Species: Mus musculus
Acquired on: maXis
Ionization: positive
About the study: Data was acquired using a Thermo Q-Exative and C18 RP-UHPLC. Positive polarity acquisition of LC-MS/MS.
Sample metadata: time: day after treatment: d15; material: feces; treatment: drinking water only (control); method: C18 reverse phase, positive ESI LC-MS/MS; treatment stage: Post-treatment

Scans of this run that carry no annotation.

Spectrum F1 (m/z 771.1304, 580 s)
771.131 100
768.457 2
741.414 2
722.768 2
722.428 2
722.100 2
716.749 2
711.423 1
556.312 1
405.222 2
396.218 2
313.178 2
133.078 2
117.085 2

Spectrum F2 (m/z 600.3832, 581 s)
600.383 100
563.357 2
505.317 3
491.291 2
477.291 2
447.277 3
429.269 2
419.248 3
389.236 3
371.225 2
361.207 2
313.194 2
117.087 2
108.082 2

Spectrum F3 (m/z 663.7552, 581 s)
663.755 100
661.421 2
661.065 3
565.335 1
535.321 2
504.311 2
447.275 1
433.266 1
405.233 2
377.198 2
313.187 1
117.085 2
115.073 2
99.077 1

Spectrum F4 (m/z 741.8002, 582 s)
741.800 100
739.452 3
739.121 1
738.777 2
695.424 2
693.443 3
693.106 3
692.772 2
687.756 1
541.324 2
447.264 2
446.266 2
425.243 2
117.088 2

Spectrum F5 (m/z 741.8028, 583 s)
741.804 100
739.109 2
701.434 2
693.782 2
693.101 1
692.769 2
687.425 1
607.387 1
490.298 1
425.247 1
177.108 1
151.081 1
133.082 1
115.073 1

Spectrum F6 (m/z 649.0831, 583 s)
649.081 100
646.735 1
646.391 2
593.364 2
563.359 2
496.316 2
447.278 3
433.261 3
391.222 2
389.239 2
233.167 2
175.124 2
157.117 2
108.083 2

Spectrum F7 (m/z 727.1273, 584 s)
727.128 100
725.437 2
724.440 2
724.111 2
712.445 2
679.092 2
678.772 3
678.429 3
678.092 2
505.275 2
432.251 2
389.233 2
133.083 1
117.088 3

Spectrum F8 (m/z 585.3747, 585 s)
585.374 100
564.363 2
547.347 2
505.322 2
489.810 2
489.304 2
447.276 5
419.260 2
389.238 2
375.222 2
315.184 2
313.187 2
299.171 2
117.087 2

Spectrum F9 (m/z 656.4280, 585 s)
653.741 77
634.405 79
621.403 66
519.315 61
490.297 64
461.277 96
447.279 98
438.272 68
432.255 81
403.239 79
389.238 100
377.201 99
133.082 87
117.086 84

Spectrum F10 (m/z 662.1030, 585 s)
659.421 55
659.078 74
658.749 100
621.397 45
563.359 52
505.319 49
461.276 52
447.278 76
432.254 66
409.251 44
403.234 51
389.238 62
377.204 55
117.088 44

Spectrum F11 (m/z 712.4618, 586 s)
712.462 100
710.463 3
710.211 3
664.433 2
664.094 2
663.766 2
663.427 2
637.395 2
395.249 2
391.227 2
388.238 2
133.083 2
117.088 2
115.074 2

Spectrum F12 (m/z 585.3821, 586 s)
585.383 100
583.870 4
547.353 1
505.320 1
491.307 2
478.292 1
447.285 4
434.269 1
433.271 2
431.272 2
409.256 2
389.242 2
375.229 1
101.095 1

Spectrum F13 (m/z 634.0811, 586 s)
634.079 100
632.151 5
631.894 4
631.646 6
631.393 4
621.412 2
505.321 4
447.283 3
419.254 2
417.251 2
389.242 4
313.195 3
117.088 2
108.083 2

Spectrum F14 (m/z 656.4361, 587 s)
653.648 52
634.748 58
634.416 100
634.075 39
563.362 49
467.303 42
461.282 58
447.287 59
432.261 41
409.257 62
389.243 53
374.219 42
175.129 48
133.086 41

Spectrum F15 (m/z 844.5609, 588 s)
844.560 100
842.567 1
842.224 2
796.512 2
790.834 2
790.504 3
790.169 2
737.484 2
679.445 1
621.403 1
563.361 1
505.320 2
447.278 2
389.240 3

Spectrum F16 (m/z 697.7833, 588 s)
697.781 100
681.422 2
649.418 3
649.083 2
648.746 2
507.297 1
477.293 2
439.263 2
424.261 3
417.255 2
157.119 1
117.089 2
115.071 2
108.083 2

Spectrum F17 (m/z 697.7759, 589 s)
697.776 100
648.747 1
565.344 1
497.306 1
447.273 1
446.268 2
424.257 1
419.246 1
405.228 1
371.224 1
177.109 1
157.119 1
117.086 1
108.082 1

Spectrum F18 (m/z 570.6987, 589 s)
570.697 100
569.197 2
563.354 4
506.320 2
467.292 2
448.280 2
447.280 4
409.249 2
390.244 2
389.237 3
371.224 2
342.203 2
295.185 2
117.086 3

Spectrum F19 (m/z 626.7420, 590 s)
505.315 65
463.275 48
447.279 96
446.266 100
438.274 70
417.250 91
409.751 58
409.251 54
405.231 48
389.239 62
388.229 69
380.233 76
347.192 70
313.187 50

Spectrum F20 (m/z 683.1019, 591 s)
683.102 100
681.079 1
680.415 1
635.064 1
634.738 1
634.403 1
634.075 1
489.307 1
447.276 1
424.260 1
405.232 1
388.232 1
373.223 1
117.086 2

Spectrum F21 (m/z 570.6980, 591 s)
570.697 100
564.366 2
563.358 3
545.364 2
525.825 3
496.319 2
487.306 3
447.278 3
409.247 3
400.241 2
389.236 2
380.235 2
313.189 2
175.128 3

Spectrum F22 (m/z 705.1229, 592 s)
683.765 39
683.097 100
682.768 86
648.735 37
563.343 39
505.311 55
476.783 38
476.275 47
447.270 71
396.222 37
390.230 41
389.220 48
360.200 44
349.168 46

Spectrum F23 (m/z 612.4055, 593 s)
563.362 65
482.298 67
453.280 73
447.282 70
438.278 100
419.249 87
409.260 57
395.241 66
389.240 72
380.231 76
366.220 72
331.199 64
313.191 62
117.088 94

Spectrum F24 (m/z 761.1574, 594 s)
761.158 100
714.789 2
712.797 2
712.459 3
697.432 2
683.113 1
505.313 1
482.301 1
449.263 2
410.248 2
233.175 1
157.121 1
133.083 1
117.087 2

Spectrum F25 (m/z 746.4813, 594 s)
746.481 100
743.789 1
698.448 1
698.118 3
697.784 3
697.448 3
468.293 1
449.256 1
435.242 2
432.267 1
410.746 1
395.240 2
177.109 2
173.094 1

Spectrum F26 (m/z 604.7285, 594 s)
604.728 100
505.322 2
491.310 1
489.307 2
467.804 1
460.283 2
447.278 3
429.270 2
390.252 1
389.241 3
331.203 2
157.118 1
117.090 1
108.085 2

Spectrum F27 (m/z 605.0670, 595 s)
605.067 100
603.402 1
602.419 1
563.369 1
549.350 1
505.326 1
460.792 1
460.295 1
447.286 2
389.250 1
375.228 1
317.186 1
313.194 2
117.089 2

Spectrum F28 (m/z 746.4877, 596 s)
746.488 100
698.462 1
698.123 2
697.787 2
563.348 1
519.326 2
490.305 2
489.297 1
439.274 1
403.248 1
367.214 1
133.084 1
117.090 2
99.078 1

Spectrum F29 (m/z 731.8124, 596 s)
731.812 100
712.126 1
683.778 2
683.449 4
683.115 4
682.784 2
468.293 1
461.284 2
449.260 1
439.273 1
435.248 1
395.246 1
117.087 2
90.976 1

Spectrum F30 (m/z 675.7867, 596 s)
653.765 64
653.426 71
490.306 64
461.287 100
447.289 79
438.279 62
432.263 71
429.276 55
409.260 71
403.239 82
389.246 64
377.209 65
319.164 63
117.091 84

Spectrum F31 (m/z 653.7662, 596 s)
653.764 100
651.678 2
637.400 1
634.898 1
563.373 2
505.329 2
449.267 1
447.289 3
391.226 2
313.193 1
166.127 1
115.073 2
108.084 2
89.061 1

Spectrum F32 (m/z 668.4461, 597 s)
668.445 100
623.388 1
621.417 1
563.374 1
505.333 1
447.288 1
439.272 1
391.226 1
389.247 1
381.235 1
333.186 1
313.198 1
117.090 2
99.082 1

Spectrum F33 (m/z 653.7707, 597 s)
653.770 100
621.418 1
607.397 1
563.372 2
505.336 2
489.310 1
447.291 3
446.283 1
409.265 1
405.246 1
389.248 1
388.239 1
175.129 2
117.092 2

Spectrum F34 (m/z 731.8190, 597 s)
731.819 100
725.460 1
683.454 3
683.119 2
682.785 1
677.785 1
677.439 1
651.434 1
490.305 1
446.276 1
432.268 1
405.238 1
117.092 1
115.074 1

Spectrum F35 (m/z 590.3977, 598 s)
590.396 100
563.372 2
545.357 2
505.333 3
467.809 2
447.290 4
438.780 2
438.284 3
409.266 1
389.250 2
331.204 1
137.106 1
117.091 4
108.085 1

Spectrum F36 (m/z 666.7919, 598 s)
664.102 43
663.439 100
623.396 41
563.373 59
505.330 78
497.313 49
449.270 40
448.290 39
447.290 84
439.277 68
438.285 53
410.253 47
389.249 49
117.090 40

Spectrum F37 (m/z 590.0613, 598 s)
590.062 100
588.131 2
563.376 3
505.334 3
503.312 2
467.310 2
447.292 3
438.792 1
409.261 2
389.245 3
371.235 2
331.205 1
117.092 2
115.072 1

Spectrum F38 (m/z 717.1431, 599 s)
717.143 100
709.471 2
669.110 1
668.775 2
668.441 2
668.108 2
653.429 1
535.348 1
446.281 2
417.263 2
405.239 2
388.237 2
133.086 1
117.090 3

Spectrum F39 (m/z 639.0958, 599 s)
639.095 100
621.416 2
593.380 3
505.337 2
491.312 2
482.800 2
482.312 2
447.286 2
380.245 2
371.235 2
313.198 2
175.132 3
117.090 4
99.080 2

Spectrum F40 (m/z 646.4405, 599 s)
505.328 59
504.320 45
467.307 46
448.291 45
447.291 100
446.784 52
446.283 88
438.284 54
417.261 73
405.240 69
389.248 86
380.241 45
351.221 60
347.203 64

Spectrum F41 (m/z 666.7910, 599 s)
664.444 28
664.102 51
663.770 77
663.430 100
663.101 58
621.412 32
563.375 35
497.313 59
447.290 50
410.253 34
409.255 32
389.247 28
186.120 35
117.090 32

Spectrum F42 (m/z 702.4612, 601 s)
702.461 100
699.457 1
654.093 3
653.764 3
653.426 2
519.317 1
504.321 1
482.296 1
453.281 2
405.242 1
347.198 1
175.130 1
133.084 2
115.072 1

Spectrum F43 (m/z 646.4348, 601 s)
505.325 60
504.316 63
447.286 100
446.779 72
446.276 70
438.280 78
417.764 60
417.256 64
405.240 98
389.242 76
388.737 63
388.237 59
351.220 61
117.090 64

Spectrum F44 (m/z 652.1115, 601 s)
649.662 49
649.414 59
648.755 50
621.408 73
563.367 55
533.341 50
505.327 81
475.298 45
447.286 70
438.279 64
417.256 46
405.242 49
389.246 100
388.737 53

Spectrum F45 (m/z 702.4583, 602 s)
702.457 100
699.462 1
654.089 1
653.758 1
653.424 1
563.369 1
482.299 1
461.280 1
447.288 1
432.266 1
419.255 1
389.242 1
388.237 1
347.204 1

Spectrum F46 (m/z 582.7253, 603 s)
563.367 32
525.344 29
505.324 51
467.301 63
447.283 91
438.276 54
409.258 83
389.245 100
380.739 36
380.235 91
371.231 57
351.220 30
313.189 40
175.130 43

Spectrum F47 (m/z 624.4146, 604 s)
624.413 100
622.021 32
558.011 3
539.997 5
491.312 2
477.986 2
467.308 2
460.795 2
455.977 2
447.287 3
389.244 3
331.204 2
157.120 2
117.089 3

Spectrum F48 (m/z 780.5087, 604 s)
780.509 100
767.500 3
732.464 2
732.144 5
731.812 6
731.472 2
726.467 2
717.132 2
526.330 2
504.315 3
433.259 2
388.226 2
133.089 2
115.074 2

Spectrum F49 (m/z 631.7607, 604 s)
511.327 56
482.308 83
477.294 56
453.788 69
447.285 100
424.775 83
424.264 83
419.255 83
409.264 64
389.245 58
380.238 58
361.215 80
186.121 66
175.131 56

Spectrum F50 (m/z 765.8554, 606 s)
765.857 100
717.493 6
717.158 4
716.826 3
712.151 1
702.475 2
702.157 1
562.375 1
527.341 1
421.248 2
417.269 1
395.251 1
177.122 1
133.091 1

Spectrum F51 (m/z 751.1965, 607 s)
751.197 100
703.160 2
702.829 6
702.496 4
702.162 6
695.483 2
687.483 2
533.366 2
526.366 2
490.325 2
463.304 2
431.291 2
403.263 2
133.091 2

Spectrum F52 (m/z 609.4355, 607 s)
609.434 100
564.390 2
563.392 3
506.358 2
505.355 3
496.349 2
447.305 2
438.299 2
389.266 3
380.262 2
186.132 1
175.140 1
108.088 2
87.050 1

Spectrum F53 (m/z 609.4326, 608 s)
609.432 100
604.459 1
603.428 1
563.389 3
553.878 1
505.351 3
496.842 1
447.305 3
445.291 1
389.264 3
380.757 1
371.249 1
331.220 1
117.094 2

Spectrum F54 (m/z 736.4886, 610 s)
736.489 100
732.817 1
688.456 2
688.123 3
687.791 3
687.451 2
672.774 1
504.325 1
475.296 1
439.273 1
419.254 1
417.262 1
410.245 1
115.074 2

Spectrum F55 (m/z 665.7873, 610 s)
533.344 68
475.807 54
475.302 90
467.301 56
447.288 100
446.281 71
417.259 89
409.265 80
405.242 82
389.247 71
388.241 65
380.244 64
347.201 63
117.091 55

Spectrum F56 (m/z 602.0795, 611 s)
563.372 35
505.331 49
467.308 60
448.293 34
447.289 100
438.782 35
438.286 68
409.262 61
389.249 92
380.242 72
351.221 32
313.195 39
175.133 32
117.090 40

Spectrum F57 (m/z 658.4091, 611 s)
658.408 100
621.383 2
563.342 1
505.301 1
482.290 1
453.273 1
447.268 2
438.263 1
424.246 2
419.239 1
395.224 1
389.228 2
175.122 1
117.084 1

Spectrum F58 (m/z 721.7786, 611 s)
721.779 100
702.103 1
674.093 1
673.747 2
673.414 5
673.082 5
672.751 1
651.386 2
475.276 2
453.763 1
453.268 2
424.244 2
417.243 2
361.203 1

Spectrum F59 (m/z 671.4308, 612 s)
668.742 66
621.383 78
563.342 58
562.337 52
533.315 52
521.302 58
505.306 70
503.291 53
447.269 88
446.258 54
417.240 100
405.222 64
389.227 100
380.223 53

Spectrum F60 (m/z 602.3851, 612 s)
563.347 37
525.323 29
505.307 39
467.785 31
467.282 45
447.267 100
438.261 77
409.244 69
389.228 88
380.223 52
371.217 30
351.205 49
331.189 33
175.122 29

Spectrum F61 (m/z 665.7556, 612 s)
663.891 45
533.315 42
504.296 43
475.280 100
447.265 53
438.258 57
417.242 47
409.243 44
389.228 56
388.220 59
380.223 43
313.181 42
175.123 40
117.084 51

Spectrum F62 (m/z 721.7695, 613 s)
721.770 100
719.157 1
673.411 2
673.071 2
672.737 1
577.331 1
491.280 1
482.281 1
453.264 1
447.260 1
433.248 1
432.245 1
186.108 1
117.084 1

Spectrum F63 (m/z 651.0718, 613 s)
505.302 65
496.300 50
482.276 65
467.274 51
453.767 53
453.260 100
447.262 80
424.240 74
419.234 49
395.223 63
389.225 97
380.221 51
371.213 47
117.082 73

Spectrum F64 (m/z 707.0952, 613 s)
707.095 100
688.422 2
688.091 2
687.750 2
681.405 2
659.074 3
658.734 7
658.400 4
658.064 4
563.334 2
447.267 2
424.243 2
417.239 2
361.195 2

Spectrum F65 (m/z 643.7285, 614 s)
643.726 100
621.379 3
525.314 2
505.302 2
477.273 2
460.268 3
438.256 2
389.220 3
380.216 2
375.207 3
233.159 2
175.120 2
117.082 3
108.079 3

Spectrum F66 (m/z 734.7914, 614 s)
732.102 47
731.770 86
731.436 86
731.100 100
621.377 45
541.307 50
512.288 56
505.301 54
447.257 41
438.258 36
421.216 36
389.224 53
351.199 35
186.110 35

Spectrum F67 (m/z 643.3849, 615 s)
643.385 100
641.871 1
563.335 2
505.296 2
491.286 1
467.271 1
447.254 2
438.755 1
438.251 1
433.243 2
402.225 1
389.221 1
375.206 2
115.067 2

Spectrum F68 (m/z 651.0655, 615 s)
649.373 66
511.297 100
505.294 56
453.257 82
447.259 88
438.255 50
424.238 73
419.228 67
409.236 54
389.220 89
380.219 66
366.203 69
175.117 56
117.082 53

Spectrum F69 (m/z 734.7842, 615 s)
732.102 57
731.764 100
731.426 100
731.091 95
730.758 64
563.327 78
512.788 68
505.298 49
483.264 51
467.269 48
454.247 99
396.208 51
389.218 52
117.081 48

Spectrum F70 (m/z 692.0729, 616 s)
692.072 100
679.400 2
644.382 2
644.049 2
643.712 6
643.375 3
563.326 2
505.291 3
504.279 2
475.264 2
453.755 2
453.253 2
447.256 2
175.117 2

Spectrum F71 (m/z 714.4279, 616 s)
692.740 86
692.400 77
692.067 66
658.385 83
658.055 100
519.290 92
490.762 71
490.269 76
447.251 87
432.232 75
409.229 64
403.210 75
374.198 60
133.076 61

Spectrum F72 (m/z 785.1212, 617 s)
785.123 100
781.433 3
737.098 3
736.769 6
736.428 6
736.095 6
721.420 3
707.085 3
692.402 2
511.286 2
504.291 2
461.242 2
419.218 3
117.081 2

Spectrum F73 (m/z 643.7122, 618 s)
643.712 100
642.116 3
641.863 2
621.360 2
505.289 1
467.266 1
447.252 1
431.241 1
409.230 1
402.219 1
389.215 1
375.199 1
373.203 1
331.182 1

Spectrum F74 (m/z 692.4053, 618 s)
692.406 100
644.375 1
644.046 2
643.712 1
563.324 1
504.285 1
475.262 1
447.255 2
438.246 1
424.735 2
405.212 1
359.193 1
157.108 1
117.081 1

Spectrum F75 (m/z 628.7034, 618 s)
628.703 100
621.359 3
564.326 2
563.330 1
505.287 2
467.766 2
467.265 2
447.252 2
438.244 2
409.731 1
409.227 2
389.216 3
331.179 2
117.078 2

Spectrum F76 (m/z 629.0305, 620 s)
629.030 100
622.357 1
621.355 2
563.320 1
505.283 2
496.283 1
467.260 1
447.247 2
438.239 3
409.224 1
390.213 1
389.211 2
380.207 1
313.165 1

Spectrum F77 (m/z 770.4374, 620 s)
770.438 100
767.430 2
722.414 3
722.074 3
721.740 4
721.400 3
692.391 2
650.851 1
606.829 3
540.308 2
461.249 1
432.221 1
349.145 1
329.157 1

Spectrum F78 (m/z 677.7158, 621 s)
677.716 100
675.363 2
675.108 1
674.860 1
629.345 2
629.017 1
563.308 1
505.276 2
477.247 1
453.237 1
447.243 2
424.221 2
389.208 1
117.077 1

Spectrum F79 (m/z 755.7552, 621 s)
755.756 100
708.069 3
707.724 2
707.402 4
707.066 6
706.726 4
692.382 2
526.282 2
487.271 2
482.753 2
432.223 2
424.727 2
389.207 2
371.198 2

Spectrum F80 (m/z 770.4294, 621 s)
770.429 100
726.407 2
722.066 2
721.733 2
706.725 2
692.387 2
692.048 2
679.384 2
677.710 2
677.379 2
505.261 2
447.235 2
438.237 2
172.084 2

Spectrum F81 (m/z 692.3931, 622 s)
692.394 100
689.873 1
689.626 1
679.386 1
621.351 1
563.314 1
533.292 1
505.282 1
504.274 1
475.254 1
447.245 1
446.236 1
389.207 1
388.199 1

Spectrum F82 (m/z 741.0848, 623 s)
741.086 100
721.735 2
693.054 3
692.727 5
692.390 5
692.055 3
677.383 2
621.351 2
511.278 2
482.255 2
409.216 1
373.193 1
352.183 2
117.083 2

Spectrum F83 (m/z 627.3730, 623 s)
621.351 75
563.316 90
505.280 68
496.275 35
467.258 64
447.243 100
438.739 29
438.238 90
409.724 46
409.223 58
389.207 69
380.201 59
331.171 38
233.148 38

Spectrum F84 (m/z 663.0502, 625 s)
663.049 100
643.372 2
621.355 2
563.316 2
505.282 2
491.271 2
489.265 2
447.248 2
433.233 4
409.225 1
389.206 3
373.197 3
117.079 2
108.074 2

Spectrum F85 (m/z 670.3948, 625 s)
629.026 61
540.302 66
482.761 64
482.264 69
453.245 82
438.241 86
424.228 98
419.223 66
409.222 91
395.212 64
389.209 100
380.207 66
366.193 67
175.114 68

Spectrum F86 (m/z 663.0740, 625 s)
663.073 100
563.339 2
549.326 1
525.310 1
505.304 2
467.272 1
460.278 1
447.264 2
433.248 1
431.251 2
389.225 2
373.209 1
344.191 1
313.179 1

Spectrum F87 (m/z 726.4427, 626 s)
726.442 100
723.431 1
707.096 1
706.779 1
678.410 2
678.082 5
677.743 5
677.409 3
593.345 1
549.320 1
446.255 2
425.238 1
380.218 2
117.084 1

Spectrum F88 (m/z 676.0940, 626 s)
651.382 72
629.050 100
628.718 82
621.381 66
563.340 62
505.300 70
453.263 56
447.261 97
438.252 78
424.245 63
419.233 54
395.224 63
389.226 85
361.193 64

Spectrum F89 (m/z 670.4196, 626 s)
668.141 54
667.889 52
628.717 68
511.303 55
482.778 60
482.281 100
467.277 52
453.261 62
438.256 52
424.240 70
409.235 64
395.222 93
389.223 61
117.082 61

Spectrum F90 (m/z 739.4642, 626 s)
737.446 73
736.782 61
736.447 68
736.112 60
735.775 100
692.417 80
692.086 62
679.415 52
505.295 56
490.282 50
461.259 75
432.242 80
403.222 57
389.222 48

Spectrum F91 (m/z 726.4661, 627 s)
726.466 100
723.471 1
678.436 1
678.104 2
677.774 1
677.432 1
662.759 1
526.322 1
491.299 1
489.310 1
468.784 1
447.279 1
438.273 1
410.243 1
